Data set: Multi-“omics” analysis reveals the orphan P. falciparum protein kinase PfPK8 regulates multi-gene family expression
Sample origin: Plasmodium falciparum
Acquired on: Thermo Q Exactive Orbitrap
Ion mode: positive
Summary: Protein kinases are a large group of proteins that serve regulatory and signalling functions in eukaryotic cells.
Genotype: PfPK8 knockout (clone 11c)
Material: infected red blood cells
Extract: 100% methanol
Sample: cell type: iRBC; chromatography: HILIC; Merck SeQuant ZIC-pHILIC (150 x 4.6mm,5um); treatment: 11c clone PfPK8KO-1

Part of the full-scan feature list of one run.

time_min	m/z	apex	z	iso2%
0.06	340.203	1.8e5	2	-
0.42	340.315	2.4e5	2	-
0.49	340.204	2.2e5	-	-
0.59	340.225	2.2e5	-	-
0.61	276.728	1.3e6	-	-
0.61	343.306	1.5e5	-	-
0.76	340.315	1.6e5	2	-
0.86	340.203	2.5e5	-	-
0.87	340.216	3.1e5	-	-
0.94	100.112	1.3e5	-	-
0.99	340.225	2.4e5	-	-
1.23	340.204	1.5e5	-	-
1.33	100.112	1.3e5	-	-
1.53	340.216	3.8e5	2	-
1.53	340.314	2.0e5	2	-
1.53	453.276	1.8e5	-	-
1.65	132.965	1.5e5	-	-
1.80	340.303	2.8e5	1	-
1.96	340.304	3.2e5	-	-
2.21	100.112	1.3e5	-	-
2.22	340.315	2.1e5	2	-
2.22	453.276	2.0e5	-	-
2.22	340.717	1.7e5	-	-
2.75	340.225	2.6e5	-	-
2.89	100.112	1.5e5	-	-
3.04	130.050	2.2e5	-	-
3.11	100.112	1.4e5	-	-
3.14	340.204	2.0e5	-	-
3.21	101.071	3.5e5	-	-
3.26	340.203	2.3e5	-	-
3.39	270.728	1.5e5	-	-
3.44	340.314	2.0e5	-	-
3.49	1004.782	1.4e5	-	-
3.52	1032.813	1.9e5	-	-
3.52	1024.755	1.8e5	1	-
3.52	640.587	1.5e5	-	-
3.52	1053.790	1.5e5	-	-
3.52	1055.807	1.4e5	-	-
3.52	196.133	1.2e5	-	-
3.54	1003.774	1.6e5	-	-
3.55	85.284	2.7e5	-	-
3.57	88.175	6.3e5	-	-
3.57	90.281	1.3e5	-	-
3.58	87.951	5.1e5	-	-
3.58	90.617	1.7e5	-	-
3.60	85.284	6.0e5	-	-
3.60	651.533	3.8e5	-	-
3.60	85.060	3.2e5	-	-
3.60	820.596	2.0e5	-	-
3.60	88.060	1.9e5	-	-
3.61	800.544	5.6e5	1	-
3.61	823.546	2.8e5	-	-
3.61	87.837	2.7e5	-	-
3.61	587.501	2.5e5	-	-
3.61	90.617	2.2e5	-	-
3.61	796.521	2.1e5	-	-
3.63	799.545	5.4e5	-	-
3.63	825.560	2.7e5	-	-
3.63	721.500	2.4e5	-	-
3.64	627.531	9.4e5	1	-
3.64	797.531	8.0e5	1	-
3.64	802.560	7.6e5	1	-
3.64	653.548	4.0e5	-	-
3.64	804.572	3.8e5	-	-
3.64	85.396	2.1e5	-	-
3.64	767.620	1.8e5	-	-
3.64	93.397	1.3e5	-	-
3.66	625.516	1.3e6	1	-
3.66	87.616	1.2e6	-	-
3.66	745.501	9.7e5	-	-
3.66	88.175	9.4e5	-	-
3.66	85.284	9.2e5	-	-
3.66	87.951	8.0e5	-	-
3.66	589.518	6.6e5	-	-
3.66	90.506	5.6e5	-	-
3.66	769.499	5.4e5	1	-
3.66	85.060	4.5e5	-	-
3.66	623.503	4.3e5	-	-
3.66	736.512	3.4e5	-	-
3.66	564.504	3.0e5	-	-
3.66	550.491	2.8e5	-	-
3.66	828.573	2.8e5	1	-
3.66	90.730	2.8e5	-	-
3.66	652.539	2.4e5	-	-
3.66	470.339	1.3e5	-	-
3.66	86.172	1.3e5	-	-
3.67	597.486	7.8e5	1	-
3.67	591.533	7.6e5	-	-
3.67	87.727	5.5e5	-	-
3.67	795.515	2.8e5	-	-
3.69	90.618	2.3e5	-	-
3.69	90.058	1.4e5	-	-
3.71	563.502	5.6e5	-	-
3.71	746.504	4.0e5	-	-
3.71	824.543	3.1e5	-	-
3.71	191.637	2.5e5	-	-
3.71	90.394	2.1e5	-	-
3.72	88.287	4.1e5	-	-
3.72	735.513	2.7e5	-	-
3.74	834.527	5.4e5	1	-
3.74	87.392	5.0e5	-	-
3.74	1056.816	4.5e5	-	-
3.74	1054.801	4.5e5	1	-
3.74	369.352	3.4e5	-	-
3.75	760.513	1.4e6	1	-
3.75	1030.803	1.1e6	1	27
3.75	1028.786	1.0e6	1	-
3.75	1026.771	8.8e5	1	-
3.75	549.487	7.2e5	-	-
3.75	88.175	6.2e5	-	-
3.75	1002.772	6.1e5	1	97
3.75	826.557	4.7e5	-	-
3.75	850.545	4.4e5	-	-
3.75	1000.752	3.2e5	-	-
3.75	690.506	3.2e5	-	-
3.75	782.500	3.1e5	-	-
3.75	766.709	2.8e5	-	-
3.75	1058.829	2.7e5	-	-
3.75	590.522	2.4e5	-	-
3.75	93.173	1.4e5	-	-
3.75	88.399	1.4e5	-	-
3.77	904.589	1.1e6	1	-
3.77	852.559	7.4e5	-	-
3.77	998.292	6.4e5	1	76
3.77	90.282	5.5e5	-	-
3.77	697.542	5.1e5	-	-
3.77	913.235	4.2e5	-	-
3.77	820.167	3.2e5	-	-
3.77	92.690	3.1e5	-	-
3.77	592.538	3.1e5	-	-
3.78	902.575	1.4e6	1	-
3.78	776.238	1.4e6	1	45
3.78	881.594	1.3e6	-	-
3.78	1194.818	1.1e6	-	-
3.78	808.511	1.0e6	1	-
3.78	924.276	8.1e5	1	94
3.78	775.254	7.9e5	-	-
3.78	620.526	6.3e5	-	-
3.78	692.521	5.3e5	-	-
3.78	650.572	4.7e5	-	-
3.78	1052.785	4.5e5	-	-
3.78	179.106	4.2e5	-	-
3.78	580.493	4.1e5	-	-
3.78	1073.310	4.0e5	1	-
3.78	861.548	3.7e5	-	-
3.78	314.277	3.4e5	-	-
3.78	362.216	1.4e5	-	-
3.80	690.179	1.3e6	1	-
3.80	985.257	1.2e6	-	-
3.80	850.256	1.2e6	1	67
3.80	622.541	1.1e6	-	-
3.80	630.509	1.1e6	1	-
3.80	586.538	8.0e5	-	-
3.80	681.478	7.9e5	-	-
3.80	704.213	7.2e5	-	-
3.80	930.606	6.2e5	1	-
3.80	848.271	6.1e5	-	-
3.80	779.230	5.3e5	-	-
3.80	758.497	5.3e5	-	-
3.80	865.578	4.3e5	-	-
3.80	607.512	3.6e5	-	-
3.80	666.602	3.5e5	-	-
3.80	595.137	3.4e5	-	-
3.80	821.167	3.4e5	-	-
3.80	678.565	3.3e5	-	-
3.80	146.980	3.2e5	-	-
3.80	746.150	2.2e5	-	-
3.81	626.217	1.5e6	-	-
3.81	700.237	1.5e6	-	-
3.81	854.574	1.3e6	1	-
3.81	627.218	1.2e6	-	-
3.81	663.454	1.1e6	1	-
3.81	701.237	1.1e6	-	-
3.81	582.508	8.2e5	1	-
3.81	876.560	7.7e5	1	-
3.81	629.199	7.2e5	-	-
3.81	863.563	5.5e5	-	-
3.81	1060.272	5.2e5	-	-
3.81	619.528	4.3e5	-	-
3.81	322.077	3.9e5	-	-
3.81	833.241	3.8e5	-	-
3.81	853.561	3.8e5	-	-
3.81	894.187	3.7e5	1	-
3.81	1234.095	3.6e5	-	-
3.81	654.509	3.5e5	-	-
3.81	642.210	3.5e5	-	-
3.81	568.191	3.2e5	-	-
3.81	335.258	2.6e5	-	-
3.83	682.540	1.1e6	1	-
3.83	1195.819	9.8e5	-	-
3.83	596.526	6.4e5	1	-
3.83	907.261	5.5e5	-	-
3.83	1072.308	5.2e5	-	-
3.83	617.513	4.7e5	-	-
3.83	676.550	4.3e5	-	-
3.83	672.130	4.1e5	-	-
3.83	356.070	4.0e5	-	-
3.84	702.219	1.3e6	1	-
3.84	774.255	1.1e6	-	-
3.84	606.508	1.1e6	-	-
